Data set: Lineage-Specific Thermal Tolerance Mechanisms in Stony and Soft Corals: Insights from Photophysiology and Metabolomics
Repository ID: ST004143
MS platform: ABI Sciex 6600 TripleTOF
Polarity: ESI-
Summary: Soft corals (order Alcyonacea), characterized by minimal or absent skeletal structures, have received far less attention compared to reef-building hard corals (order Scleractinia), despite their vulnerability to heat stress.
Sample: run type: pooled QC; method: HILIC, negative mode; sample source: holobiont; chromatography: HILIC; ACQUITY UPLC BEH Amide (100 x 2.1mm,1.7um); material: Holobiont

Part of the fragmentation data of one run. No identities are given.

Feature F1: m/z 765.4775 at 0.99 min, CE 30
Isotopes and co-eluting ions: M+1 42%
    m/z (Th)       height
-------------------------
    763.4678            2
    765.4853          100

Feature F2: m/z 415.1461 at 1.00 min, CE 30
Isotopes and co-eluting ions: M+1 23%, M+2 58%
    m/z (Th)       height
-------------------------
     78.9197          100
     80.9163           28
    405.2716            6

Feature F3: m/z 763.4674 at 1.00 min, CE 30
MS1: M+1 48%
    m/z (Th)       height
-------------------------
    763.4700          100

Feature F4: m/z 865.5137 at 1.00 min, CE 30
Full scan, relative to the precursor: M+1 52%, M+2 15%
    m/z (Th)       height
-------------------------
     80.9168            1
    763.4427            1
    763.4744            5
    769.5416            1
    771.5768            1
    791.5328            1
    862.7665            1
    865.5145          100

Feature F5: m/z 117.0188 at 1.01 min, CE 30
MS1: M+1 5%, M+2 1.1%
    m/z (Th)       height
-------------------------
     41.0046           14
     43.0208          100
     45.0361           24
     99.9270           63

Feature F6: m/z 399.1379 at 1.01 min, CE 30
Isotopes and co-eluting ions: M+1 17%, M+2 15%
    m/z (Th)       height
-------------------------
     78.9198           15
     80.9160           11
    124.0400            7
    156.0658           11
    184.0623            5
    210.0052           28
    347.2585          100
    365.2698           11

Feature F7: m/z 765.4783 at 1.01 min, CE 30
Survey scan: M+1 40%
    m/z (Th)       height
-------------------------
    765.4850          100

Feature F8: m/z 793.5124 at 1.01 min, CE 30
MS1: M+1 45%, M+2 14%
    m/z (Th)       height
-------------------------
    752.5453            1
    759.5146            1
    765.4856            4
    793.5170          100

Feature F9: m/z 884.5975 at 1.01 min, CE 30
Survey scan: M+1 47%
    m/z (Th)       height
-------------------------
    681.4859           10
    707.4981           62
    708.5128           60
    751.5474           37
    752.5490            8
    766.5903          100
    790.5422           16
    793.4995           10
    793.5199           13
    884.5845           35

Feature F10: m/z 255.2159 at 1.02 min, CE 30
    m/z (Th)       height
-------------------------
     43.0177           67
     45.0368           46
     59.0130           78
     65.9981           55
     78.9189           91
     80.9116           61
     95.9751          100

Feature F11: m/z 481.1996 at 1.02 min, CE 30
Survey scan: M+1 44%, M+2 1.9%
    m/z (Th)       height
-------------------------
     78.9195            9
     80.9166          100
    117.0186            4
    148.0059            4
    253.2171            8
    283.2657            4
    292.1177           10
    347.2644            9
    377.2468           12

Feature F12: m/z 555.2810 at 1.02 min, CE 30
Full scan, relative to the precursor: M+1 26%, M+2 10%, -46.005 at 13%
    m/z (Th)       height
-------------------------
    225.0067            1
    555.2846          100

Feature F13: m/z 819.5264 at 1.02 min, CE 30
    m/z (Th)       height
-------------------------
    745.5565            2
    785.5693            1
    819.5319          100

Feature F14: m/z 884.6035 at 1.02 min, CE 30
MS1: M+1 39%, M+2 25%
    m/z (Th)       height
-------------------------
    303.2255           10
    405.2738           10
    628.4363           15
    707.5046          100
    708.5085           83
    751.5426           41
    766.5754           92
    766.5968           29
    790.5242           34
    819.5417           28

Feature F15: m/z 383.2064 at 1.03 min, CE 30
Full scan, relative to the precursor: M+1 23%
    m/z (Th)       height
-------------------------
     95.0494            6
     97.0295           11
    137.0614           11
    138.0579            5
    141.0912            5
    151.0758            3
    258.0595            3
    303.2603            4
    347.2592          100
    365.2675           11

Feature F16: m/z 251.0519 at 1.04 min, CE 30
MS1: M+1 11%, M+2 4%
    m/z (Th)       height
-------------------------
     61.9887          100

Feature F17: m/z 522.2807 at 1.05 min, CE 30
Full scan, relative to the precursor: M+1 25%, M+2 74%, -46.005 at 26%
    m/z (Th)       height
-------------------------
     78.9571            3
    143.0345            3
    152.9948            3
    226.0105            2
    271.2057            5
    315.1943            4
    333.2075           18
    375.2319            4
    393.2369           18
    522.2810          100

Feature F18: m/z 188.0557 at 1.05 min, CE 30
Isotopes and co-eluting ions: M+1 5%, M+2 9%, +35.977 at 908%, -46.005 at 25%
    m/z (Th)       height
-------------------------
     79.9578           33
    109.0182           24
    124.0407           13
    144.9817           15
    172.9764          100

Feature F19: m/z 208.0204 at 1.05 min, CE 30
    m/z (Th)       height
-------------------------
     61.9887           41
     65.9987           26
     78.9176           11
     79.9585           92
     80.9633           23
    106.9766          100

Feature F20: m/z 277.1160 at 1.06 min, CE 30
    m/z (Th)       height
-------------------------
     45.0372           12
     61.9891           23
     70.0278           48
     78.9193          100
     80.9633           10
     88.0030           11
    152.0353            7
    173.0553           61
    190.0843           68
    249.1507           18

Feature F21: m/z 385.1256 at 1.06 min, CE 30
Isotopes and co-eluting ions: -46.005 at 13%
    m/z (Th)       height
-------------------------
     81.0429           13
     97.0278           11
    112.0191           23
    113.0588           14
    124.0408           66
    138.0577           26
    156.0668          100
    185.0450           28
    226.0712           10
    297.1664           12

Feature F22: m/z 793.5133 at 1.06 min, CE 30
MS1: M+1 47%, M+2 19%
    m/z (Th)       height
-------------------------
    752.5611            1
    793.5153          100

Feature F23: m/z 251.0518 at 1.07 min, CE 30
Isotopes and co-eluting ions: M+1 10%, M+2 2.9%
    m/z (Th)       height
-------------------------
     61.9887          100

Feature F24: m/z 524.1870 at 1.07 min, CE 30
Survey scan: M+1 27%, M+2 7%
    m/z (Th)       height
-------------------------
    124.0397           11
    143.0344           26
    156.0655           82
    161.0470            6
    169.0866            7
    250.0739            8
    299.1940            6
    317.2059           11
    331.2607           26
    335.2235          100

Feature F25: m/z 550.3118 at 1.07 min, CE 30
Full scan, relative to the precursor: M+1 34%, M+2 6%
    m/z (Th)       height
-------------------------
     78.9570            1
    152.9921            2
    361.2335            1
    393.2372            1
    403.2706            3
    407.2552            1
    421.2700           10
    435.2838            1
    536.3048            4
    550.3126          100

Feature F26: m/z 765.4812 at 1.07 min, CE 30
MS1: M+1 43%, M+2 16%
    m/z (Th)       height
-------------------------
    765.4828          100

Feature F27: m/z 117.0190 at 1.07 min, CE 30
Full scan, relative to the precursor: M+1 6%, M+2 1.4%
    m/z (Th)       height
-------------------------
     41.0049           15
     43.0205          100
     45.0359           23
     99.9271           45

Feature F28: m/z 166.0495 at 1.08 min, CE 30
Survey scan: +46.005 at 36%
    m/z (Th)       height
-------------------------
     45.9953           52
     61.9937           60
     80.9177           69
     92.0270           24
     96.9599          100

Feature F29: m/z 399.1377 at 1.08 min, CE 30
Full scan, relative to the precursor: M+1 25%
    m/z (Th)       height
-------------------------
    110.0255           10
    112.0387            5
    124.0409           65
    126.0580            6
    156.0651           41
    180.0309            8
    184.0607           19
    210.0064          100
    347.2629           20
    365.2703            7

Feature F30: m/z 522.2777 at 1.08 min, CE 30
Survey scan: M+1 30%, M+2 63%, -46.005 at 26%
    m/z (Th)       height
-------------------------
     78.9586            2
    143.0325            3
    152.9939            3
    169.0837            2
    315.2007            2
    333.2059           12
    375.2256            4
    393.2412           33
    407.2574            3
    522.2844          100

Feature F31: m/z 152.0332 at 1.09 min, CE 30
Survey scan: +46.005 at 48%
    m/z (Th)       height
-------------------------
     78.9214          100
    122.0400           99

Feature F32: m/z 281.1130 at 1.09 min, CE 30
    m/z (Th)       height
-------------------------
     59.0142           45
     61.9866           26
     96.9640           13
    149.0082          100
    175.0095           35
    178.0509           26
    206.0544           47

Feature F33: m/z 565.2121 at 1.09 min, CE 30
    m/z (Th)       height
-------------------------
     78.9598            5
    126.0546          100
    152.9954            8
    251.1030           34
    376.1523            4
    404.2633           10
    421.2691           19
    422.2715           36
    563.5417            5

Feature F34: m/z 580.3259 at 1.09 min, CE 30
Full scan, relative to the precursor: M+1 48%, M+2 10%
    m/z (Th)       height
-------------------------
    152.9933           23
    255.2200            9
    283.2622           16
    296.0533            8
    391.2150           10
    391.2333           10
    391.2567           16
    492.3465           10
    565.3421           25
    580.3311          100

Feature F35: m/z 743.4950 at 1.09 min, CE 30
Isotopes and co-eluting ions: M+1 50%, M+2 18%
    m/z (Th)       height
-------------------------
    253.2104            1
    279.2379            1
    481.2377            1
    507.2718            5
    580.3145            1
    743.4982          100

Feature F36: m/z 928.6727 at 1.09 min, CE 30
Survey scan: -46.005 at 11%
    m/z (Th)       height
-------------------------
     89.0204            4
    116.9261            5
    117.0141            5
    117.0241            9
    810.5910            8
    810.6422          100
    928.6661           29

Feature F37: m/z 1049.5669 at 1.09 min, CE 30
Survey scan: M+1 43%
    m/z (Th)       height
-------------------------
     89.0237            6
    117.0179           36
    275.1970            3
    655.3413           16
    860.5690            4
    860.6072           13
    931.5444           22
   1049.5652          100

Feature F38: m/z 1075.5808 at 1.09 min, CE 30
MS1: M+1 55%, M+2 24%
    m/z (Th)       height
-------------------------
    117.0193           41
    397.1234            8
    673.3508            6
    681.3658            4
    699.3624            6
    886.5881            3
    957.5360            6
    957.5630           21
   1049.5875            7
   1075.5950          100

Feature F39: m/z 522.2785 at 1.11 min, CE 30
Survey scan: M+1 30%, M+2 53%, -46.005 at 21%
    m/z (Th)       height
-------------------------
     78.9589            5
    143.0357            6
    152.9947            4
    271.2048            4
    315.1930            2
    333.2081           14
    375.2299            6
    393.2399           30
    520.6249            2
    522.2858          100

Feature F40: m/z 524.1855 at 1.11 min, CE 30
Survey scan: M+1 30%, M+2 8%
    m/z (Th)       height
-------------------------
    124.0422           12
    143.0356           20
    156.0659          100
    161.0446            8
    250.0736            8
    273.2231            6
    317.2095            6
    331.2645           20
    335.2229           62
    524.1910            7

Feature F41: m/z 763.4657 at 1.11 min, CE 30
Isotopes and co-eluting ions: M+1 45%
    m/z (Th)       height
-------------------------
    763.4707          100

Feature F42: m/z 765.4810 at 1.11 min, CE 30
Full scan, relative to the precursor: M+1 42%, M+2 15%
    m/z (Th)       height
-------------------------
    763.4781            1
    765.4850          100

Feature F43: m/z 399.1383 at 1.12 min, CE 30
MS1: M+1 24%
    m/z (Th)       height
-------------------------
    110.0241            9
    124.0395           61
    156.0645           72
    166.0131            6
    180.0318            8
    184.0633           15
    210.0052          100
    210.0312            7
    212.0541            7
    226.0613           10

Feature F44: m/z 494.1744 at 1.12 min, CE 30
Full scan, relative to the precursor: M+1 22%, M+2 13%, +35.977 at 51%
    m/z (Th)       height
-------------------------
     54.0355            9
    126.0573          100
    166.0149            7
    287.1584            9

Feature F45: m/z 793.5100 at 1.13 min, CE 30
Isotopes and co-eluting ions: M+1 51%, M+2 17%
    m/z (Th)       height
-------------------------
    752.5697            1
    793.5160          100

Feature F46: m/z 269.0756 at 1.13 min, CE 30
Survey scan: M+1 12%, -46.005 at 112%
    m/z (Th)       height
-------------------------
     65.9972           11
     67.0004           10
     78.9185           78
     79.9566           31
     80.9633           41
     98.0268           11
    113.0424           30
    120.0112            9
    130.0686           12
    157.0779          100

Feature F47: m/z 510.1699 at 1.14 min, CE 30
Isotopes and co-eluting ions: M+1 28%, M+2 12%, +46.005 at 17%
    m/z (Th)       height
-------------------------
    112.0156            9
    124.0434            8
    142.0574            5
    156.0665          100
    161.0398            5
    170.0422            4
    185.0442            9
    282.2462            7

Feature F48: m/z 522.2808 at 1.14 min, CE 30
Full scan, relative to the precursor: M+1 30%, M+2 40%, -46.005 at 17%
    m/z (Th)       height
-------------------------
     78.9596            2
    143.0332            2
    152.9946            3
    239.2397            1
    271.2075            2
    333.2052            6
    375.2247            5
    393.2420           22
    407.2528            2
    522.2840          100

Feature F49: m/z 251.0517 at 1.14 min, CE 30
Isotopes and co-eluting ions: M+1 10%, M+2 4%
    m/z (Th)       height
-------------------------
     61.9888          100

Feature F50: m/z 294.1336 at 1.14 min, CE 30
    m/z (Th)       height
-------------------------
     61.9906           45
     79.9589           26
     80.0486           39
    109.0294           23
    112.0380           27
    124.0055          100
    138.0579           84
    177.0718           76
    213.9853           53
    223.0992           97

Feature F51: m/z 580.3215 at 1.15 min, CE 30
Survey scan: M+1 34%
    m/z (Th)       height
-------------------------
     61.9893            1
    152.9950           16
    153.0537            1
    283.2604           13
    391.2234            4
    437.2744            4
    522.2736            6
    550.2869            1
    550.3203           14
    580.3235          100

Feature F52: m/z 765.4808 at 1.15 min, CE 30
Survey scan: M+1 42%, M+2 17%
    m/z (Th)       height
-------------------------
    765.4830          100

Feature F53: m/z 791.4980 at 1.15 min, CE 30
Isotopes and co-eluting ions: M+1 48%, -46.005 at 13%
    m/z (Th)       height
-------------------------
    717.5278            2
    765.4810           17
    791.4995          100

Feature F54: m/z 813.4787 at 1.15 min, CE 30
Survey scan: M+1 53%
    m/z (Th)       height
-------------------------
    750.5468            1
    791.5096            4
    813.4836          100

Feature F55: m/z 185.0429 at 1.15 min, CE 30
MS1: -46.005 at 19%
    m/z (Th)       height
-------------------------
     79.0193           92
     79.9595           46
     93.0373          100

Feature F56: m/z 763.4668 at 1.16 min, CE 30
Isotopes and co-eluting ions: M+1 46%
    m/z (Th)       height
-------------------------
    763.4672          100

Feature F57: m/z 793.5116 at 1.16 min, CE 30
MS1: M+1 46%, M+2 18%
    m/z (Th)       height
-------------------------
    763.4680            6
    793.5146          100

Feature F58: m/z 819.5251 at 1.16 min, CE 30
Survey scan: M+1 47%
    m/z (Th)       height
-------------------------
    793.5189            3
    819.5288          100

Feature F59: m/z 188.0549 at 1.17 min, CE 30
    m/z (Th)       height
-------------------------
     79.9583           32
    108.0419            3
    109.0164           25
    124.0399            7
    144.9802            5
    172.9777          100

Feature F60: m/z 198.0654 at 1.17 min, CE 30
    m/z (Th)       height
-------------------------
     40.0194           21
     99.0234           48
    122.0213           18
    138.0264           57
    152.0494          100

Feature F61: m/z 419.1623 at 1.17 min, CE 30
    m/z (Th)       height
-------------------------
     82.0657            4
     97.0324            5
    114.0544            8
    140.0689            7
    156.0653           24
    180.0280            7
    186.1125           13
    230.0677           12
    230.1033          100
    283.2650            5

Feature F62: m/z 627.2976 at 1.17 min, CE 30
    m/z (Th)       height
-------------------------
     43.0195            3
     45.0344            4
     89.0236           51
    116.9269            5
    117.0183          100
    154.0206            6
    600.4087            9
    627.2968            9

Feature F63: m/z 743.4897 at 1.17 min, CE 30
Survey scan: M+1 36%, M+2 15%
    m/z (Th)       height
-------------------------
    481.2379            2
    507.2722            2
    614.4520            1
    743.4958          100

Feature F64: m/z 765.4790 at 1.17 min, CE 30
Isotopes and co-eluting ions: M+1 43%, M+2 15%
    m/z (Th)       height
-------------------------
    765.4814          100

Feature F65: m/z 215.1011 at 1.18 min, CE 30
    m/z (Th)       height
-------------------------
     43.0215           40
     45.0321           14
     45.0385           82
     59.0133           47
     65.0054           74
     92.0118           58
     93.0171           39
     96.9675          100
    107.0485           84
    197.8516           57

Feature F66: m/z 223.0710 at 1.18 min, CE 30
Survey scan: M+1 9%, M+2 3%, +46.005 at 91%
    m/z (Th)       height
-------------------------
     42.0008          100
     59.0128           33
     61.0214           27
     65.9970           28
     69.0340           57
     71.0167           43
     74.9862           15
     79.9589           61
     80.9628           77
     81.0325           69

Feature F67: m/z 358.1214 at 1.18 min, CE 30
    m/z (Th)       height
-------------------------
     97.0283            5
    107.0607           40
    125.0253            6
    125.0602            7
    169.0213            4
    169.0500          100

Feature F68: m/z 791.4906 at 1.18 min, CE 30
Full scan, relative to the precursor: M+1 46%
    m/z (Th)       height
-------------------------
    550.2868            1
    550.3126            1
    791.5010          100

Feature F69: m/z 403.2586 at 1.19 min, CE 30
    m/z (Th)       height
-------------------------
     78.9573            5
     92.0136            5
    124.0418            7
    125.9952            6
    138.0557           75
    141.0182           20
    153.0294           10
    180.0300            5
    214.0708           28
    403.2632          100

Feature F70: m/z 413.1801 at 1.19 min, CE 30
    m/z (Th)       height
-------------------------
     59.0171           39
     69.0342           40
     81.0332           48
     97.0262           26
    121.0675           23
    137.0628           62
    293.1762           54
    321.2429           28
    325.2030          100
    345.2383           39

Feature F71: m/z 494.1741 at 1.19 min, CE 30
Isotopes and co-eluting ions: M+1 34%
    m/z (Th)       height
-------------------------
     98.0282            5
    126.0554          100
    250.0756           11
    405.2721           14

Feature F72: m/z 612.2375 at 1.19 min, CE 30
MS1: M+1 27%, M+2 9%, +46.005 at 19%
    m/z (Th)       height
-------------------------
    143.0351            3
    156.0648          100

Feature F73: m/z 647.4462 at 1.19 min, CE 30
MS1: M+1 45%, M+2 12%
    m/z (Th)       height
-------------------------
     59.0138          100

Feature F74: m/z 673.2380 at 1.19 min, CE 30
    m/z (Th)       height
-------------------------
    275.1959            7
    397.1349           26
    593.2421          100
    646.4457           13
    673.2314            5

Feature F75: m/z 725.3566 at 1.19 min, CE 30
    m/z (Th)       height
-------------------------
    531.1686            8
    536.2989          100
    607.1901            3
    609.2010            5

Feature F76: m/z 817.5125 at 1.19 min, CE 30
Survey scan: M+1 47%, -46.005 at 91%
    m/z (Th)       height
-------------------------
    743.5349            1
    817.5172          100

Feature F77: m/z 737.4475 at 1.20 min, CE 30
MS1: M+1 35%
    m/z (Th)       height
-------------------------
    548.3060            3
    737.4484          100

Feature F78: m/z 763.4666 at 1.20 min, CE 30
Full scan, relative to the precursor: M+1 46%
    m/z (Th)       height
-------------------------
    763.4683          100

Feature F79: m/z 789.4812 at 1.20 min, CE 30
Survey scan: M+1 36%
    m/z (Th)       height
-------------------------
    548.3013            2
    763.4739           28
    789.4844          100

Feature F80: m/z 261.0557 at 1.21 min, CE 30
    m/z (Th)       height
-------------------------
     71.0145           14
     79.9551            5
     80.9167            7
     80.9642            5
     96.0418           18
    120.9949            8
    166.0227           11
    166.0378            9
    181.0435            6
    234.0418          100

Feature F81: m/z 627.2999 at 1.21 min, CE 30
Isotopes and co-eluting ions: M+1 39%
    m/z (Th)       height
-------------------------
     45.0357            8
     89.0229           41
    116.9283            5
    117.0195          100
    253.0892           13
    280.2459            6
    600.3963            6
    627.2999           49

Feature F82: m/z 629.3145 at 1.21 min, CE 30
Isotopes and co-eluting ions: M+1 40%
    m/z (Th)       height
-------------------------
     45.0361            8
     89.0244           21
    117.0177          100
    275.2020            6
    602.3835            6

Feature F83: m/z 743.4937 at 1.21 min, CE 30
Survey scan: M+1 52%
    m/z (Th)       height
-------------------------
    226.0032            1
    507.2635            2
    614.4498            1
    743.4960          100

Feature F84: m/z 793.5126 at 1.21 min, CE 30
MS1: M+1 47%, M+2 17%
    m/z (Th)       height
-------------------------
    793.5177          100

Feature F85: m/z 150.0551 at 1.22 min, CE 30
    m/z (Th)       height
-------------------------
     79.9582          100

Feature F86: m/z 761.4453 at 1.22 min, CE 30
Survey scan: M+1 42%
    m/z (Th)       height
-------------------------
    761.4547          100
    761.5256            1

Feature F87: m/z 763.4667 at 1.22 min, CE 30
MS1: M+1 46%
    m/z (Th)       height
-------------------------
    763.4700          100

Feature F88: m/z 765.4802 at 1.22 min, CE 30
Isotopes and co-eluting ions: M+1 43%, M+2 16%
    m/z (Th)       height
-------------------------
    765.4828          100

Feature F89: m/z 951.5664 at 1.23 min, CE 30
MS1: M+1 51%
    m/z (Th)       height
-------------------------
    765.4882           24
    765.5560            1
    863.4886            3
    919.5209            2
    919.5559            6
    951.5760          100

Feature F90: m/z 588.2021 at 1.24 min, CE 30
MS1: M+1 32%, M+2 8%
    m/z (Th)       height
-------------------------
    148.0070            4
    156.0651           23
    199.0583            5
    222.0772            5
    367.1135            5
    399.1403          100
    522.2836            7

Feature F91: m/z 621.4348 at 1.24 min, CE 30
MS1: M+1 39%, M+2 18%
    m/z (Th)       height
-------------------------
     59.0157           26
    156.0703           12
    161.0425           12
    236.0564            4
    536.2882            6
    561.4119           23
    577.2088           12
    577.2437          100
    594.3547           33
    594.3892           30

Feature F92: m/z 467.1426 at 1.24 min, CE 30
    m/z (Th)       height
-------------------------
    153.0287          100

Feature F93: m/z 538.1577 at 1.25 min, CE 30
    m/z (Th)       height
-------------------------
     78.9582           19
    155.0724           15
    305.0705           14
    345.2487           12
    349.0436           18
    349.1991           40
    349.2228           15
    377.2372           41
    395.2530          100
    423.2912           13

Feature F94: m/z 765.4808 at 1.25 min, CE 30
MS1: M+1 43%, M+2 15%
    m/z (Th)       height
-------------------------
    765.4834          100

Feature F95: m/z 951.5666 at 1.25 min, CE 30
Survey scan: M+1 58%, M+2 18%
    m/z (Th)       height
-------------------------
    722.4109            1
    765.4847           24
    863.4764            2
    919.5542            8
    951.5770          100

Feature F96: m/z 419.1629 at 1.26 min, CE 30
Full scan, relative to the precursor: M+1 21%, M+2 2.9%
    m/z (Th)       height
-------------------------
     84.0798            3
    140.0706            7
    156.0674           21
    158.1165            4
    186.1113            5
    230.0689            6
    230.1025          100

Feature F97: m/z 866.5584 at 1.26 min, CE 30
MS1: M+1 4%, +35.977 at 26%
    m/z (Th)       height
-------------------------
    117.0164           10
    377.2415           27
    748.5158           13
    748.5545           90
    765.4728           10
    765.5002           27
    792.5511          100

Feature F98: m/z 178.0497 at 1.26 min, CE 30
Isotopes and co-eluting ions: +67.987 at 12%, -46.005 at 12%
    m/z (Th)       height
-------------------------
     66.0346          100

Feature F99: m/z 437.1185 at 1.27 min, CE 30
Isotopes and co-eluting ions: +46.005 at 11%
    m/z (Th)       height
-------------------------
     41.9981            3
    174.0241            7
    176.0758            7
    248.0574          100

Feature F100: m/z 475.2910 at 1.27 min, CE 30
    m/z (Th)       height
-------------------------
    152.9980            4
    375.2295            4
    393.2403           37
    448.2858          100
    448.3422            4
